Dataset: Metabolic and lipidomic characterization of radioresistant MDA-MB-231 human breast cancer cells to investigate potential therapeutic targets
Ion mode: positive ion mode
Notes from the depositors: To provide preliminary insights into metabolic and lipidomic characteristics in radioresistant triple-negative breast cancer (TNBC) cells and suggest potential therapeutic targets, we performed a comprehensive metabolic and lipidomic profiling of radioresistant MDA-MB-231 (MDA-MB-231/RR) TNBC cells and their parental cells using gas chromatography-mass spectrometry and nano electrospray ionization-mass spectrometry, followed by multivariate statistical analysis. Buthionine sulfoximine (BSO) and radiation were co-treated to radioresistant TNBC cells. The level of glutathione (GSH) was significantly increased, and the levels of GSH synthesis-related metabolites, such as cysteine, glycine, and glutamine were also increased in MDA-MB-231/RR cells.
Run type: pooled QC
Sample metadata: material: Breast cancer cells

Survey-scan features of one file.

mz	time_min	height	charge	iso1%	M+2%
623.3	0.01	1.8e4	-	-	-
798.9	0.01	2.1e4	-	-	-
808.2	0.02	1.7e4	-	-	-
684.1	0.02	2.1e4	-	-	-
752.3	0.02	1.6e4	-	-	-
606.8	0.03	1.8e4	-	-	-
1169.3	0.03	1.8e4	-	-	-
748.7	0.03	1.8e4	-	-	-
733.2	0.03	2.9e4	-	-	-
774.5	0.03	2.6e4	1	58	-
1168.6	0.03	1.7e4	-	-	-
984.4	0.03	1.6e4	-	-	-
1168.2	0.03	2.1e4	-	-	-
805.9	0.03	2.0e4	-	-	-
812.3	0.03	2.0e4	1	60	-
810.0	0.03	1.7e4	-	-	-
1035.0	0.03	2.2e4	-	-	-
811.3	0.03	2.0e4	-	-	-
832.1	0.03	1.8e4	-	-	-
772.5	0.03	1.7e4	-	-	-
1056.1	0.03	1.6e4	-	-	-
800.0	0.04	2.8e4	-	-	-
578.0	0.04	2.5e4	-	-	-
583.0	0.04	1.9e4	-	-	-
692.2	0.04	1.8e4	-	-	-
640.2	0.04	1.7e4	-	-	-
782.1	0.04	1.7e4	-	-	-
794.2	0.04	1.6e4	-	-	-
1049.4	0.04	1.6e4	-	-	-
796.6	0.04	2.0e4	-	-	-
742.4	0.04	1.7e4	-	-	-
1037.8	0.04	1.7e4	-	-	-
733.8	0.04	2.6e4	-	-	-
576.0	0.04	1.8e4	-	-	-
1038.2	0.04	1.7e4	-	-	-
1034.3	0.04	1.7e4	-	-	-
608.0	0.04	2.1e4	-	-	-
985.7	0.04	1.7e4	-	-	-
608.7	0.05	3.1e4	-	-	-
775.2	0.05	2.3e4	-	-	-
757.8	0.05	2.2e4	-	-	-
593.7	0.05	2.2e4	-	-	-
607.5	0.05	2.2e4	-	-	-
1026.4	0.05	1.8e4	-	-	-
596.5	0.05	1.6e4	-	-	-
706.5	0.05	2.0e4	-	-	-
816.9	0.05	3.0e4	-	-	-
815.8	0.05	2.4e4	-	-	-
897.3	0.05	1.6e4	-	-	-
748.0	0.05	1.6e4	-	-	-
596.8	0.05	2.4e4	-	-	-
590.8	0.05	2.0e4	-	-	-
747.2	0.05	1.9e4	-	-	-
1052.9	0.05	1.7e4	-	-	-
769.5	0.05	1.7e4	-	-	-
1008.3	0.06	2.0e4	-	-	-
614.8	0.06	1.9e4	-	-	-
1034.1	0.06	1.6e4	-	-	-
754.5	0.06	1.8e4	-	-	-
1019.0	0.06	1.7e4	-	-	-
773.4	0.06	1.6e4	-	-	-
578.3	0.06	2.9e4	-	-	-
797.1	0.06	2.1e4	-	-	-
504.7	0.06	2.0e4	-	-	-
508.7	0.06	2.3e4	-	-	-
756.6	0.06	1.9e4	-	-	-
641.0	0.06	1.8e4	-	-	-
834.8	0.07	2.0e4	-	-	-
704.7	0.07	1.9e4	-	-	-
612.0	0.07	2.3e4	-	-	-
792.7	0.07	2.2e4	-	-	-
831.6	0.07	2.1e4	-	-	-
1036.0	0.07	2.1e4	-	-	-
1039.3	0.07	2.0e4	-	-	-
565.2	0.07	1.8e4	-	-	-
536.9	0.07	1.7e4	-	-	-
597.3	0.07	1.6e4	-	-	-
806.7	0.07	1.6e4	-	-	-
843.1	0.07	2.1e4	-	-	-
795.4	0.07	2.1e4	-	-	-
828.7	0.07	1.9e4	-	-	-
826.8	0.07	1.7e4	-	-	-
684.1	0.07	2.3e4	-	-	-
584.7	0.07	2.1e4	-	-	-
812.0	0.07	2.0e4	-	-	-
1098.7	0.07	1.9e4	-	-	-
747.6	0.07	1.8e4	-	-	-
811.2	0.07	1.7e4	-	-	-
807.3	0.07	1.7e4	-	-	-
1041.8	0.07	1.6e4	1	102	-
895.1	0.07	2.6e4	-	-	-
585.1	0.07	2.5e4	-	-	-
593.9	0.07	2.4e4	-	-	-
798.3	0.07	2.2e4	-	-	-
945.0	0.07	2.0e4	-	-	-
1169.4	0.07	1.9e4	-	-	-
764.1	0.07	1.9e4	-	-	-
719.7	0.07	1.8e4	-	-	-
813.3	0.07	1.7e4	-	-	-
895.6	0.08	3.3e4	-	-	-
809.6	0.08	2.5e4	-	-	-
1035.0	0.08	2.3e4	-	-	-
774.8	0.08	2.3e4	-	-	-
508.6	0.08	2.2e4	-	-	-
1043.7	0.08	2.1e4	1	73	-
735.5	0.08	2.0e4	-	-	-
1034.4	0.08	2.0e4	-	-	-
776.7	0.08	1.9e4	-	-	-
958.4	0.08	1.9e4	-	-	-
780.3	0.08	1.8e4	-	-	-
1037.3	0.08	1.8e4	1	104	-
1037.9	0.08	1.8e4	-	-	-
1086.4	0.08	1.6e4	-	-	-
630.9	0.08	1.6e4	-	-	-
606.7	0.08	1.6e4	-	-	-
533.3	0.08	1.6e4	-	-	-
782.6	0.08	3.4e4	1	65	-
585.3	0.08	2.5e4	-	-	-
850.4	0.08	2.3e4	-	-	-
808.7	0.08	2.0e4	-	-	-
537.1	0.08	1.9e4	-	-	-
1040.4	0.08	1.9e4	-	-	-
1088.2	0.08	1.7e4	-	-	-
480.6	0.08	1.7e4	-	-	-
918.1	0.08	1.7e4	-	-	-
1027.5	0.08	1.7e4	-	-	-
1040.1	0.08	1.6e4	-	-	-
624.1	0.08	1.6e4	-	-	-
1056.6	0.08	1.6e4	-	-	-
762.7	0.08	3.2e4	-	-	-
762.2	0.08	2.6e4	1	72	-
748.4	0.08	2.5e4	-	-	-
984.5	0.08	2.0e4	-	-	-
834.2	0.08	1.9e4	-	-	-
1070.8	0.08	1.9e4	1	73	-
809.5	0.08	1.8e4	-	-	-
812.3	0.08	1.8e4	-	-	-
1072.8	0.08	1.7e4	-	-	-
835.5	0.08	1.7e4	-	-	-
1033.3	0.08	1.6e4	-	-	-
833.5	0.08	2.1e4	-	-	-
687.1	0.08	2.0e4	-	-	-
791.1	0.08	1.9e4	-	-	-
812.8	0.08	1.9e4	-	-	-
839.6	0.08	1.7e4	1	83	-
1019.4	0.08	1.7e4	-	-	-
614.3	0.08	1.6e4	-	-	-
703.5	0.08	2.3e4	-	-	-
805.8	0.08	2.2e4	1	57	-
896.9	0.08	1.8e4	-	-	-
1028.0	0.08	1.7e4	1	67	-
1042.2	0.09	1.9e4	1	83	-
791.4	0.09	1.8e4	-	-	-
797.6	0.09	1.8e4	-	-	-
680.3	0.09	1.7e4	-	-	-
825.2	0.09	1.7e4	-	-	-
1040.7	0.09	1.7e4	-	-	-
679.8	0.09	1.6e4	-	-	-
816.9	0.09	3.1e4	-	-	-
1072.4	0.09	1.9e4	-	-	-
1032.6	0.09	1.8e4	-	-	-
721.0	0.09	1.7e4	-	-	-
591.3	0.09	1.6e4	-	-	-
794.3	0.09	1.6e4	-	-	-
1168.3	0.09	2.1e4	-	-	-
1070.1	0.09	2.1e4	-	-	-
746.1	0.09	1.9e4	-	-	-
522.9	0.09	1.9e4	-	-	-
744.4	0.09	1.9e4	-	-	-
626.6	0.09	2.1e4	-	-	-
624.9	0.09	2.1e4	-	-	-
671.7	0.09	2.1e4	-	-	-
1071.8	0.09	1.8e4	-	-	-
703.7	0.09	1.7e4	-	-	-
750.5	0.09	1.6e4	-	-	-
1008.9	0.09	2.7e4	-	-	-
595.4	0.09	2.4e4	-	-	-
734.0	0.09	2.1e4	-	-	-
532.5	0.09	1.9e4	-	-	-
794.5	0.10	2.1e4	-	-	-
832.6	0.10	2.6e4	-	-	-
823.0	0.10	2.5e4	-	-	-
706.8	0.10	1.6e4	-	-	-
590.7	0.10	1.9e4	-	-	-
831.2	0.10	1.7e4	-	-	-
758.0	0.10	2.9e4	-	-	-
626.7	0.10	2.1e4	-	-	-
808.1	0.10	1.9e4	-	-	-
642.3	0.10	1.8e4	-	-	-
508.9	0.10	1.6e4	-	-	-
686.1	0.11	1.9e4	-	-	-
701.6	0.11	1.7e4	-	-	-
1039.3	0.11	1.6e4	-	-	-
622.6	0.11	1.8e4	-	-	-
591.8	0.11	1.7e4	-	-	-
768.5	0.11	2.8e4	1	54	-
747.4	0.11	1.9e4	-	-	-
599.9	0.11	1.9e4	-	-	-
825.0	0.11	1.7e4	-	-	-
578.4	0.11	3.4e4	-	-	-
532.2	0.11	3.1e4	-	-	-
706.4	0.11	2.5e4	1	62	-
815.9	0.11	2.0e4	-	-	-
777.7	0.11	1.8e4	-	-	-
766.5	0.11	1.6e4	-	-	-
808.6	0.12	2.3e4	-	-	-
813.5	0.12	1.8e4	-	-	-
686.9	0.12	1.8e4	-	-	-
777.0	0.12	1.8e4	-	-	-
600.7	0.12	1.6e4	-	-	-
828.5	0.12	1.6e4	-	-	-
1014.3	0.12	2.7e4	-	-	-
612.2	0.12	2.3e4	1	62	-
1086.5	0.12	2.1e4	-	-	-
790.9	0.12	1.8e4	-	-	-
806.4	0.12	1.7e4	-	-	-
1033.9	0.12	1.6e4	-	-	-
684.1	0.12	2.0e4	-	-	-
575.9	0.12	1.7e4	-	-	-
612.2	0.12	1.9e4	-	-	-
843.4	0.12	1.9e4	-	-	-
686.8	0.12	1.7e4	-	-	-
1015.3	0.12	1.7e4	-	-	-
704.1	0.12	1.7e4	-	-	-
806.3	0.12	1.6e4	-	-	-
1027.0	0.12	1.6e4	-	-	-
822.2	0.13	2.0e4	-	-	-
591.4	0.13	2.0e4	-	-	-
831.1	0.13	1.9e4	-	-	-
721.2	0.13	1.8e4	1	66	-
734.6	0.13	3.4e4	1	39	-
768.4	0.13	2.3e4	-	-	-
721.4	0.13	2.3e4	1	51	-
508.8	0.13	1.8e4	-	-	-
677.0	0.13	1.7e4	-	-	-
1073.2	0.13	1.6e4	-	-	-
733.5	0.13	3.5e4	-	-	-
1041.3	0.13	1.7e4	-	-	-
693.2	0.13	1.7e4	-	-	-
1009.8	0.13	2.4e4	-	-	-
1008.3	0.13	2.0e4	-	-	-
641.3	0.13	1.6e4	-	-	-
578.5	0.14	3.3e4	-	-	-
814.9	0.14	2.7e4	-	-	-
612.9	0.14	2.2e4	-	-	-
1081.9	0.14	1.7e4	-	-	-
607.1	0.14	1.7e4	-	-	-
610.1	0.14	3.1e4	-	-	-
686.1	0.14	1.7e4	-	-	-
789.5	0.14	2.5e4	-	-	-
985.3	0.14	2.5e4	-	-	-
607.8	0.14	2.1e4	-	-	-
1055.5	0.14	1.8e4	-	-	-
641.9	0.14	1.8e4	-	-	-
1156.7	0.14	1.6e4	-	-	-
608.9	0.14	3.2e4	-	-	-
776.2	0.14	2.1e4	-	-	-
1044.2	0.14	2.0e4	-	-	-
794.4	0.14	1.8e4	-	-	-
792.1	0.14	1.6e4	-	-	-
746.5	0.14	3.3e4	-	-	-
759.7	0.14	3.0e4	-	-	-
718.6	0.14	2.5e4	-	-	-
824.4	0.14	2.2e4	-	-	-
562.6	0.14	1.9e4	-	-	-
809.2	0.14	1.8e4	-	-	-
835.4	0.14	1.7e4	-	-	-
843.5	0.14	1.6e4	-	-	-
680.3	0.14	1.6e4	-	-	-
800.1	0.15	3.3e4	-	-	-
825.0	0.15	2.6e4	-	-	-
593.9	0.15	2.4e4	-	-	-
799.1	0.15	2.2e4	-	-	-
1047.3	0.15	1.6e4	-	-	-
837.1	0.15	1.6e4	-	-	-
614.7	0.15	2.0e4	-	-	-
624.7	0.15	2.0e4	-	-	-
537.0	0.15	2.0e4	-	-	-
1069.0	0.15	1.6e4	-	-	-
1038.4	0.15	1.6e4	-	-	-
1010.0	0.15	3.3e4	-	-	-
730.5	0.15	2.2e4	-	-	-
693.4	0.15	1.9e4	-	-	-
744.5	0.15	1.8e4	-	-	-
897.9	0.15	1.8e4	-	-	-
762.6	0.15	3.3e4	-	-	-
805.0	0.15	3.0e4	-	-	-
810.5	0.15	2.7e4	-	-	-
769.4	0.15	1.7e4	-	-	-
706.8	0.15	1.6e4	-	-	-
754.5	0.15	1.6e4	-	-	-
796.4	0.15	2.4e4	-	-	-
706.5	0.15	2.4e4	-	-	-
627.3	0.15	1.9e4	-	-	-
1056.6	0.15	1.7e4	-	-	-
1015.4	0.15	1.7e4	-	-	-
766.5	0.15	1.6e4	-	-	-
563.7	0.16	2.4e4	-	-	-
627.0	0.16	2.3e4	-	-	-
814.5	0.16	2.2e4	-	-	-
1057.9	0.16	2.1e4	-	-	-
522.5	0.16	1.8e4	-	-	-
785.1	0.16	3.4e4	-	-	-
896.5	0.16	2.3e4	1	47	-
783.0	0.16	2.0e4	-	-	-
1014.8	0.16	1.6e4	-	-	-
833.5	0.16	2.6e4	-	-	-
826.1	0.16	1.8e4	-	-	-
777.1	0.16	1.7e4	-	-	-
670.6	0.16	1.6e4	-	-	-
562.8	0.16	2.9e4	-	-	-
576.3	0.16	2.8e4	-	-	-
592.4	0.16	2.4e4	-	-	-
735.5	0.16	1.9e4	-	-	-
782.6	0.16	2.7e4	-	-	-
537.1	0.16	2.2e4	-	-	-
822.8	0.16	2.0e4	-	-	-
613.0	0.16	1.9e4	-	-	-
537.4	0.16	1.7e4	-	-	-
594.3	0.17	3.0e4	-	-	-
593.5	0.17	2.2e4	-	-	-
616.9	0.17	1.9e4	-	-	-
679.9	0.17	1.8e4	-	-	-
1039.1	0.17	1.7e4	-	-	-
746.5	0.17	3.2e4	1	64	-
733.7	0.17	3.0e4	-	-	-
703.7	0.17	1.8e4	-	-	-
1042.5	0.17	1.7e4	-	-	-
704.5	0.17	2.1e4	-	-	-
596.8	0.17	2.0e4	-	-	-
579.6	0.17	1.7e4	-	-	-
1035.6	0.17	2.4e4	1	95	-
768.7	0.17	2.0e4	-	-	-
640.0	0.17	2.0e4	-	-	-
791.2	0.17	1.8e4	-	-	-
1013.7	0.17	3.3e4	-	-	-
811.6	0.17	2.1e4	-	-	-
774.2	0.17	2.0e4	-	-	-
776.6	0.17	1.9e4	-	-	-
585.4	0.17	1.9e4	-	-	-
773.2	0.17	1.6e4	-	-	-
943.8	0.17	1.6e4	-	-	-
768.5	0.18	2.6e4	-	-	-
684.1	0.18	2.1e4	-	-	-
616.8	0.18	2.0e4	-	-	-
1168.3	0.18	2.0e4	-	-	-
798.4	0.18	2.0e4	-	-	-
1040.2	0.18	1.9e4	-	-	-
1070.3	0.18	1.8e4	-	-	-
719.6	0.18	1.6e4	-	-	-
623.5	0.18	1.6e4	-	-	-
752.4	0.18	1.6e4	-	-	-
595.2	0.18	3.0e4	-	-	-
782.5	0.18	2.7e4	-	-	-
608.4	0.18	2.7e4	-	-	-
821.2	0.18	2.3e4	-	-	-
625.2	0.18	2.1e4	-	-	-
811.2	0.18	1.8e4	-	-	-
610.3	0.18	3.4e4	-	-	-
1037.3	0.18	2.3e4	-	-	-
895.1	0.18	2.2e4	-	-	-
1042.7	0.18	2.0e4	1	92	-
809.8	0.18	1.9e4	-	-	-
575.5	0.18	1.6e4	-	-	-
759.4	0.18	2.8e4	-	-	-
833.0	0.18	2.2e4	-	-	-
795.9	0.18	1.9e4	-	-	-
797.5	0.18	1.8e4	-	-	-
719.9	0.18	1.6e4	-	-	-
734.5	0.19	3.2e4	-	-	-
814.9	0.19	2.0e4	-	-	-
812.5	0.19	2.0e4	-	-	-
772.9	0.19	2.0e4	-	-	-
842.4	0.19	1.8e4	1	81	-
597.1	0.19	1.7e4	-	-	-
584.9	0.19	2.5e4	1	47	-
612.6	0.19	2.2e4	-	-	-
591.8	0.19	1.9e4	-	-	-
791.5	0.19	1.7e4	-	-	-
831.3	0.19	1.6e4	-	-	-
794.6	0.19	1.6e4	-	-	-
580.8	0.19	1.6e4	-	-	-
756.4	0.19	1.6e4	-	-	-
733.1	0.19	3.2e4	1	64	-
508.6	0.19	2.4e4	-	-	-
799.3	0.19	2.0e4	-	-	-
623.0	0.19	1.9e4	-	-	-
687.1	0.19	1.9e4	-	-	-
813.9	0.19	1.8e4	-	-	-
594.3	0.19	3.5e4	-	-	-
564.2	0.19	2.9e4	-	-	-
721.2	0.19	2.7e4	-	-	-
768.3	0.19	2.3e4	-	-	-
810.7	0.19	2.1e4	-	-	-
824.2	0.19	2.0e4	-	-	-
1041.4	0.19	1.6e4	-	-	-
799.8	0.19	3.1e4	-	-	-
782.7	0.19	2.8e4	-	-	-
796.5	0.19	2.5e4	-	-	-
1014.0	0.19	2.5e4	-	-	-
